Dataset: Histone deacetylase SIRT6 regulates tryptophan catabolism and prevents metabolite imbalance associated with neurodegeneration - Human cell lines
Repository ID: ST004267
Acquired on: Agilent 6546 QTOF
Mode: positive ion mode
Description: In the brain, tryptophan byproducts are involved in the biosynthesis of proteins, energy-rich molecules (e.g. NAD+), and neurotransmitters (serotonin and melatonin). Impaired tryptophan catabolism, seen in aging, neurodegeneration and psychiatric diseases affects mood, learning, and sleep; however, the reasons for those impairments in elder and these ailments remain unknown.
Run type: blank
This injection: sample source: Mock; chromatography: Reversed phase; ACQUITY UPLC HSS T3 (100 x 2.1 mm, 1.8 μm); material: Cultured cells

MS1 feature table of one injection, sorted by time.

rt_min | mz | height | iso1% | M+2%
17.74 | 810.596 | 1.3e4 | 56 | -
17.74 | 476.327 | 1.3e4 | - | -
17.74 | 815.692 | 1.1e4 | - | -
17.74 | 249.915 | 1.1e4 | - | -
17.74 | 756.477 | 1.0e4 | - | -
17.74 | 850.541 | 1.0e4 | - | -
17.74 | 73.088 | 9.6e3 | - | -
17.74 | 770.505 | 9.2e3 | - | -
17.76 | 788.542 | 4.8e4 | 51 | -
17.76 | 840.572 | 3.4e4 | 57 | 22
17.76 | 687.542 | 3.3e4 | 43 | -
17.76 | 835.664 | 3.2e4 | 58 | 27
17.76 | 887.561 | 3.1e4 | 54 | -
17.76 | 732.479 | 3.0e4 | 45 | 28
17.76 | 780.550 | 2.8e4 | 51 | -
17.76 | 754.534 | 2.7e4 | 44 | 26
17.76 | 762.526 | 2.6e4 | 47 | -
17.76 | 661.526 | 2.6e4 | 44 | -
17.76 | 627.533 | 2.2e4 | 49 | -
17.76 | 689.557 | 2.0e4 | 49 | -
17.76 | 222.954 | 1.9e4 | - | -
17.76 | 784.582 | 1.9e4 | 46 | -
17.76 | 801.682 | 1.7e4 | - | -
17.76 | 481.286 | 1.6e4 | - | -
17.76 | 605.549 | 1.4e4 | 46 | -
17.76 | 809.648 | 1.3e4 | 61 | -
17.76 | 221.993 | 1.3e4 | - | -
17.76 | 806.563 | 1.3e4 | 54 | -
17.76 | 885.479 | 1.3e4 | - | -
17.76 | 833.513 | 1.2e4 | - | -
17.76 | 816.572 | 1.2e4 | - | -
17.76 | 577.517 | 1.2e4 | - | -
17.76 | 503.204 | 1.0e4 | - | -
17.78 | 182.961 | 6.2e4 | 12 | -
17.78 | 308.090 | 3.5e4 | - | -
17.78 | 158.165 | 3.1e4 | - | -
17.78 | 838.627 | 1.3e4 | 62 | -
17.78 | 310.112 | 1.1e4 | - | -
17.78 | 823.664 | 1.1e4 | 74 | -
17.78 | 487.230 | 9.2e3 | - | -
17.80 | 354.931 | 1.8e4 | - | -
17.80 | 313.904 | 1.3e4 | - | -
17.80 | 812.441 | 1.2e4 | - | -
17.80 | 238.906 | 1.1e4 | - | -
17.82 | 813.682 | 4.5e4 | 51 | -
17.82 | 758.567 | 3.1e4 | - | -
17.82 | 732.554 | 3.0e4 | - | -
17.82 | 639.222 | 2.6e4 | - | -
17.82 | 846.476 | 1.6e4 | 54 | 56
17.82 | 787.667 | 1.5e4 | - | -
17.82 | 788.614 | 1.4e4 | 58 | -
17.82 | 762.598 | 1.2e4 | - | -
17.82 | 300.289 | 1.2e4 | - | -
17.82 | 315.928 | 9.3e3 | - | -
17.84 | 284.910 | 5.5e4 | - | -
17.84 | 938.457 | 4.2e4 | 90 | -
17.84 | 939.448 | 3.6e4 | 81 | -
17.84 | 211.946 | 3.3e4 | - | -
17.84 | 286.906 | 2.0e4 | - | -
17.84 | 816.646 | 1.4e4 | 51 | -
17.84 | 472.245 | 1.2e4 | - | -
17.84 | 213.941 | 1.2e4 | - | -
17.84 | 734.892 | 1.1e4 | 92 | -
17.84 | 89.107 | 1.1e4 | - | -
17.84 | 626.639 | 9.6e3 | - | -
17.84 | 225.990 | 9.5e3 | - | -
17.86 | 380.208 | 7.2e4 | 23 | 38
17.86 | 202.996 | 4.9e4 | - | -
17.86 | 423.742 | 4.0e4 | 49 | -
17.86 | 144.990 | 3.7e4 | - | -
17.86 | 829.863 | 2.3e4 | 90 | -
17.86 | 424.741 | 1.9e4 | 56 | -
17.86 | 852.866 | 1.6e4 | 69 | -
17.86 | 419.710 | 1.4e4 | 66 | -
17.86 | 174.956 | 1.3e4 | - | -
17.86 | 229.011 | 1.1e4 | - | -
17.86 | 78.999 | 1.1e4 | - | -
17.86 | 472.215 | 1.0e4 | - | -
17.86 | 203.992 | 9.9e3 | - | -
17.86 | 445.254 | 9.5e3 | - | -
17.86 | 420.712 | 9.5e3 | - | -
17.86 | 114.956 | 9.1e3 | - | -
17.86 | 784.929 | 9.1e3 | - | -
17.88 | 226.012 | 7.4e4 | - | -
17.88 | 71.990 | 7.3e4 | - | -
17.88 | 126.960 | 6.3e4 | - | -
17.88 | 138.980 | 6.0e4 | - | -
17.88 | 114.016 | 5.1e4 | - | -
17.88 | 74.032 | 5.0e4 | - | -
17.88 | 100.957 | 4.8e4 | - | -
17.88 | 74.530 | 4.7e4 | - | -
17.88 | 147.952 | 4.2e4 | - | -
17.88 | 144.957 | 4.0e4 | - | -
17.88 | 93.005 | 3.9e4 | - | -
17.88 | 126.967 | 3.7e4 | - | -
17.88 | 53.018 | 3.7e4 | - | -
17.88 | 94.045 | 3.2e4 | - | -
17.88 | 71.492 | 3.1e4 | - | -
17.88 | 336.907 | 2.9e4 | - | -
17.88 | 228.007 | 2.8e4 | - | -
17.88 | 139.988 | 2.4e4 | - | -
17.88 | 843.880 | 2.3e4 | 86 | -
17.88 | 72.990 | 2.3e4 | - | -
17.88 | 99.512 | 2.1e4 | - | -
17.88 | 866.879 | 2.1e4 | 81 | -
17.88 | 70.494 | 2.1e4 | - | -
17.88 | 204.991 | 2.0e4 | - | -
17.88 | 444.255 | 2.0e4 | 50 | -
17.88 | 292.889 | 1.9e4 | - | -
17.88 | 115.964 | 1.8e4 | - | -
17.88 | 97.953 | 1.8e4 | - | -
17.88 | 103.962 | 1.7e4 | - | -
17.88 | 304.921 | 1.6e4 | - | -
17.88 | 113.518 | 1.5e4 | - | -
17.88 | 128.962 | 1.5e4 | - | -
17.88 | 169.046 | 1.4e4 | - | -
17.88 | 306.916 | 1.4e4 | - | -
17.88 | 94.004 | 1.3e4 | - | -
17.88 | 85.941 | 1.3e4 | - | -
17.88 | 127.975 | 1.2e4 | - | -
17.88 | 82.537 | 1.2e4 | - | -
17.88 | 554.246 | 1.1e4 | - | -
17.88 | 141.983 | 1.0e4 | - | -
17.88 | 724.358 | 9.8e3 | 75 | -
17.91 | 952.462 | 3.4e4 | 101 | -
17.91 | 288.892 | 3.4e4 | - | -
17.91 | 562.922 | 1.3e4 | 74 | -
17.93 | 837.915 | 4.2e4 | 97 | -
17.93 | 534.939 | 2.4e4 | 80 | -
17.93 | 273.916 | 2.0e4 | - | -
17.93 | 199.998 | 1.8e4 | - | -
17.93 | 256.915 | 1.5e4 | - | -
17.93 | 745.363 | 1.3e4 | 105 | -
17.93 | 865.876 | 1.2e4 | 81 | -
17.93 | 836.414 | 1.2e4 | 88 | -
17.93 | 285.911 | 1.2e4 | - | -
17.93 | 538.944 | 9.9e3 | - | -
17.95 | 109.521 | 5.5e4 | - | -
17.95 | 814.421 | 4.9e4 | 91 | -
17.95 | 84.959 | 3.7e4 | - | -
17.95 | 544.282 | 3.3e4 | 95 | -
17.95 | 800.405 | 2.8e4 | 92 | -
17.95 | 110.509 | 2.1e4 | - | -
17.95 | 828.927 | 1.9e4 | 109 | -
17.95 | 826.902 | 1.9e4 | 64 | -
17.95 | 825.899 | 1.9e4 | - | -
17.95 | 943.478 | 1.8e4 | 76 | -
17.95 | 80.940 | 1.6e4 | - | -
17.95 | 61.509 | 1.5e4 | - | -
17.95 | 552.941 | 1.4e4 | 78 | -
17.95 | 175.480 | 1.3e4 | - | -
17.95 | 121.967 | 1.3e4 | - | -
17.95 | 635.310 | 1.1e4 | 118 | -
17.95 | 950.959 | 9.9e3 | - | -
17.95 | 842.943 | 9.6e3 | 82 | -
17.97 | 154.967 | 4.9e4 | - | -
17.97 | 792.918 | 4.8e4 | 81 | -
17.97 | 87.509 | 4.1e4 | - | -
17.97 | 68.495 | 3.3e4 | - | -
17.97 | 83.517 | 2.7e4 | - | -
17.97 | 130.521 | 2.2e4 | - | -
17.97 | 906.924 | 1.9e4 | 99 | -
17.97 | 538.287 | 1.5e4 | 84 | -
17.97 | 414.756 | 1.4e4 | - | -
17.97 | 604.952 | 1.3e4 | 93 | -
17.97 | 550.936 | 1.1e4 | - | -
17.97 | 543.283 | 1.1e4 | - | -
17.97 | 822.925 | 1.0e4 | 83 | -
17.97 | 625.968 | 1.0e4 | 108 | -
17.97 | 281.913 | 9.8e3 | - | -
17.97 | 929.459 | 9.5e3 | - | -
17.99 | 532.964 | 1.2e4 | - | -
17.99 | 560.278 | 1.1e4 | - | -
17.99 | 897.937 | 1.0e4 | 108 | -
18.01 | 800.949 | 5.3e4 | 99 | -
18.01 | 811.951 | 4.8e4 | 78 | -
18.01 | 708.398 | 3.7e4 | 86 | -
18.01 | 798.943 | 3.4e4 | 67 | -
18.01 | 910.486 | 2.2e4 | 95 | -
18.01 | 814.967 | 1.7e4 | 91 | -
18.01 | 95.502 | 1.3e4 | - | -
18.01 | 707.435 | 1.2e4 | - | -
18.01 | 808.931 | 1.1e4 | - | -
18.01 | 710.413 | 1.1e4 | 60 | -
18.01 | 817.954 | 1.1e4 | 86 | -
18.01 | 697.402 | 1.0e4 | - | -
18.01 | 919.935 | 1.0e4 | 83 | -
18.01 | 802.971 | 9.5e3 | - | -
18.03 | 878.964 | 6.6e4 | 97 | -
18.03 | 797.938 | 5.8e4 | 89 | -
18.03 | 947.953 | 4.2e4 | 90 | -
18.03 | 820.955 | 2.2e4 | 81 | -
18.03 | 586.312 | 2.0e4 | - | -
18.03 | 810.945 | 1.9e4 | 76 | -
18.03 | 407.165 | 1.5e4 | - | -
18.03 | 94.502 | 1.5e4 | - | -
18.03 | 980.501 | 1.4e4 | 146 | -
18.03 | 589.315 | 1.2e4 | 87 | -
18.03 | 586.980 | 1.2e4 | - | -
18.03 | 887.562 | 9.4e3 | - | -
18.03 | 902.485 | 9.3e3 | - | -
18.05 | 892.979 | 3.9e4 | 85 | -
18.05 | 924.502 | 3.1e4 | 105 | -
18.05 | 745.250 | 2.5e4 | 37 | -
18.05 | 696.399 | 2.5e4 | 74 | -
18.05 | 704.357 | 2.4e4 | 38 | -
18.05 | 890.964 | 2.4e4 | 81 | -
18.05 | 882.967 | 2.3e4 | 99 | -
18.05 | 534.962 | 1.9e4 | 92 | -
18.05 | 957.467 | 1.7e4 | 72 | -
18.05 | 809.937 | 1.5e4 | 70 | -
18.05 | 803.938 | 1.3e4 | 79 | -
18.05 | 625.976 | 1.2e4 | 92 | -
18.05 | 595.655 | 1.1e4 | 102 | -
18.05 | 792.948 | 1.0e4 | 75 | -
18.05 | 638.313 | 1.0e4 | 90 | -
18.05 | 905.475 | 9.8e3 | 104 | -
18.07 | 890.655 | 4.0e4 | - | -
18.07 | 639.223 | 2.6e4 | 31 | -
18.07 | 178.990 | 1.8e4 | - | -
18.07 | 125.964 | 1.8e4 | - | -
18.07 | 569.217 | 1.3e4 | - | -
18.07 | 700.401 | 1.3e4 | 77 | -
18.07 | 541.638 | 1.3e4 | 86 | -
18.07 | 961.466 | 1.2e4 | 84 | -
18.07 | 926.006 | 1.1e4 | - | -
18.07 | 938.517 | 1.1e4 | 122 | -
18.07 | 914.480 | 9.3e3 | 98 | -
18.09 | 96.011 | 3.9e4 | - | -
18.09 | 152.477 | 3.4e4 | 35 | -
18.09 | 204.086 | 2.8e4 | - | -
18.09 | 181.977 | 2.6e4 | - | -
18.09 | 631.971 | 2.1e4 | 86 | -
18.09 | 801.971 | 2.0e4 | 70 | -
18.09 | 939.466 | 1.8e4 | 68 | -
18.09 | 705.025 | 1.7e4 | - | -
18.09 | 706.933 | 1.6e4 | - | -
18.09 | 865.440 | 1.4e4 | 90 | -
18.09 | 975.984 | 1.4e4 | 88 | -
18.09 | 645.658 | 1.4e4 | 64 | -
18.09 | 632.971 | 1.2e4 | 69 | -
18.09 | 591.378 | 1.1e4 | - | -
18.09 | 943.952 | 1.0e4 | 100 | -
18.09 | 935.013 | 9.3e3 | - | -
18.11 | 140.951 | 5.8e4 | - | -
18.11 | 967.481 | 4.3e4 | 66 | -
18.11 | 819.387 | 2.0e4 | - | -
18.11 | 586.646 | 1.7e4 | - | -
18.11 | 765.369 | 1.4e4 | 100 | -
18.11 | 588.980 | 1.4e4 | - | -
18.11 | 994.516 | 1.3e4 | 91 | -
18.11 | 939.964 | 1.0e4 | - | -
18.11 | 654.336 | 1.0e4 | - | -
18.11 | 898.980 | 9.2e3 | 85 | -
18.14 | 613.665 | 4.2e4 | 65 | -
18.14 | 920.997 | 3.1e4 | - | -
18.14 | 815.421 | 2.7e4 | - | -
18.14 | 116.524 | 2.0e4 | - | -
18.14 | 826.062 | 2.0e4 | 110 | -
18.14 | 532.294 | 1.8e4 | 77 | -
18.14 | 108.961 | 1.7e4 | - | -
18.14 | 956.966 | 1.6e4 | - | -
18.14 | 911.488 | 1.4e4 | 55 | -
18.14 | 834.392 | 1.2e4 | 102 | -
18.14 | 772.044 | 1.2e4 | 104 | -
18.14 | 817.053 | 1.1e4 | - | -
18.14 | 960.966 | 1.0e4 | - | -
18.14 | 941.975 | 1.0e4 | 74 | -
18.14 | 607.326 | 9.7e3 | - | -
18.14 | 329.120 | 9.3e3 | - | -
18.16 | 292.102 | 7.1e4 | 14 | -
18.16 | 930.481 | 3.1e4 | 90 | -
18.16 | 934.009 | 2.7e4 | - | -
18.16 | 891.658 | 2.4e4 | 38 | -
18.16 | 704.692 | 2.3e4 | - | -
18.16 | 631.303 | 2.0e4 | 86 | -
18.16 | 713.701 | 1.7e4 | 91 | -
18.16 | 762.700 | 1.3e4 | - | -
18.16 | 770.700 | 1.0e4 | - | -
18.16 | 939.499 | 9.6e3 | - | -
18.18 | 966.980 | 4.2e4 | - | -
18.18 | 946.953 | 4.0e4 | 124 | -
18.18 | 454.154 | 3.5e4 | - | -
18.18 | 819.722 | 2.1e4 | 77 | -
18.18 | 695.674 | 1.6e4 | - | -
18.18 | 968.484 | 1.5e4 | - | -
18.18 | 825.054 | 1.1e4 | 96 | -
18.18 | 951.459 | 9.7e3 | - | -
18.18 | 772.712 | 9.4e3 | - | -
18.18 | 857.720 | 9.1e3 | 129 | -
18.20 | 613.330 | 4.6e4 | 29 | -
18.20 | 348.070 | 2.3e4 | - | -
18.20 | 766.037 | 1.3e4 | - | -
18.20 | 543.616 | 1.1e4 | 94 | -
18.20 | 607.661 | 1.0e4 | - | -
18.20 | 820.389 | 9.8e3 | - | -
18.22 | 920.495 | 6.9e4 | 18 | -
18.22 | 918.686 | 2.8e4 | 64 | -
18.22 | 695.008 | 2.0e4 | 114 | -
18.22 | 274.092 | 2.0e4 | - | -
18.22 | 645.323 | 1.9e4 | - | -
18.22 | 692.918 | 1.3e4 | 79 | -
18.22 | 941.473 | 1.1e4 | 65 | -
18.22 | 771.035 | 1.1e4 | - | -
18.22 | 938.991 | 1.1e4 | 90 | -
18.22 | 817.387 | 9.6e3 | - | -
18.24 | 875.396 | 2.8e4 | 130 | -
18.24 | 688.053 | 2.1e4 | - | -
18.24 | 960.461 | 1.1e4 | - | -
18.24 | 622.674 | 1.0e4 | 81 | -
18.24 | 824.718 | 9.9e3 | - | -
18.26 | 933.507 | 2.8e4 | 63 | -
18.26 | 876.400 | 2.1e4 | - | -
18.26 | 763.034 | 1.3e4 | - | -
18.26 | 935.033 | 9.7e3 | - | -
18.26 | 816.717 | 9.1e3 | - | -
18.28 | 916.398 | 4.7e4 | 117 | -
18.28 | 907.054 | 9.1e3 | 80 | -
18.30 | 644.989 | 2.0e4 | - | -
18.30 | 688.303 | 1.4e4 | - | -
18.32 | 241.883 | 5.6e4 | - | -
18.32 | 165.982 | 3.2e4 | - | -
18.32 | 763.367 | 1.3e4 | - | -
18.32 | 266.937 | 1.2e4 | - | -
18.32 | 281.913 | 1.1e4 | - | -
18.32 | 688.553 | 1.0e4 | - | -
18.32 | 630.968 | 9.8e3 | - | -
18.34 | 917.402 | 3.3e4 | - | -
18.34 | 876.065 | 3.1e4 | - | -
18.34 | 280.915 | 1.4e4 | - | -
18.34 | 918.071 | 1.2e4 | - | -
18.34 | 696.009 | 1.1e4 | - | -
18.37 | 917.736 | 1.9e4 | - | -
18.37 | 709.326 | 1.1e4 | - | -
18.39 | 687.802 | 2.1e4 | - | -
18.39 | 876.734 | 1.3e4 | - | -
18.39 | 750.011 | 1.3e4 | - | -
18.39 | 907.388 | 1.2e4 | 98 | -
18.39 | 763.370 | 1.2e4 | - | -
18.39 | 935.037 | 1.0e4 | 88 | -
18.41 | 754.002 | 1.1e4 | - | -
18.41 | 171.959 | 1.0e4 | - | -
18.45 | 703.996 | 1.0e4 | 84 | -
18.45 | 764.348 | 9.7e3 | - | -
18.47 | 258.886 | 2.5e4 | - | -
18.47 | 122.089 | 1.7e4 | - | -
18.47 | 238.943 | 1.5e4 | - | -
18.47 | 754.337 | 1.3e4 | - | -
18.47 | 709.661 | 1.2e4 | - | -
18.47 | 354.840 | 1.2e4 | - | -
18.47 | 242.884 | 1.1e4 | - | -
18.49 | 758.014 | 4.2e4 | 111 | -
18.49 | 763.345 | 2.3e4 | 112 | -
18.49 | 254.915 | 1.5e4 | - | -
18.53 | 749.341 | 1.9e4 | 105 | -
18.53 | 709.329 | 1.1e4 | - | -
18.55 | 945.949 | 2.3e4 | 185 | -
18.55 | 893.367 | 1.0e4 | - | -
18.55 | 960.465 | 9.7e3 | 75 | -
18.57 | 935.041 | 1.1e4 | - | -
18.59 | 775.987 | 1.1e4 | 95 | -
18.66 | 97.529 | 2.2e4 | - | -
18.66 | 934.371 | 1.1e4 | 108 | -
18.76 | 171.034 | 1.3e4 | - | -
18.80 | 77.015 | 1.7e4 | - | -
18.80 | 173.030 | 9.4e3 | - | -
18.85 | 199.029 | 4.3e4 | - | -
18.87 | 132.003 | 1.3e4 | - | -
18.97 | 403.134 | 1.6e4 | - | -
18.99 | 98.008 | 2.5e4 | - | -
18.99 | 131.930 | 1.1e4 | - | -
19.01 | 105.953 | 9.3e3 | - | -
19.03 | 209.945 | 1.5e4 | - | -
19.05 | 98.512 | 3.7e4 | - | -
19.05 | 174.953 | 1.6e4 | - | -
19.05 | 120.968 | 1.6e4 | - | -
19.10 | 109.022 | 4.7e4 | - | -
19.10 | 122.971 | 1.2e4 | - | -
19.10 | 87.924 | 9.7e3 | - | -
19.12 | 153.982 | 7.4e4 | - | -
19.12 | 172.956 | 4.6e4 | - | -
19.12 | 289.889 | 1.1e4 | - | -
19.14 | 247.943 | 2.6e4 | - | -
19.14 | 246.862 | 1.1e4 | - | -
19.14 | 144.990 | 1.0e4 | - | -
19.14 | 140.995 | 9.2e3 | - | -
19.14 | 336.863 | 9.1e3 | - | -
19.16 | 146.980 | 7.3e4 | 6 | -
19.16 | 328.914 | 4.2e4 | - | -
19.16 | 67.996 | 1.9e4 | - | -
19.16 | 271.916 | 1.8e4 | - | -
19.18 | 109.943 | 5.0e4 | - | -
19.18 | 288.890 | 1.7e4 | - | -
19.18 | 99.010 | 1.4e4 | - | -
19.18 | 286.891 | 1.4e4 | - | -
19.18 | 146.972 | 1.2e4 | - | -
19.20 | 200.994 | 6.1e4 | - | -
19.20 | 113.963 | 5.3e4 | - | -
19.20 | 285.893 | 2.1e4 | - | -
19.20 | 69.494 | 1.4e4 | - | -
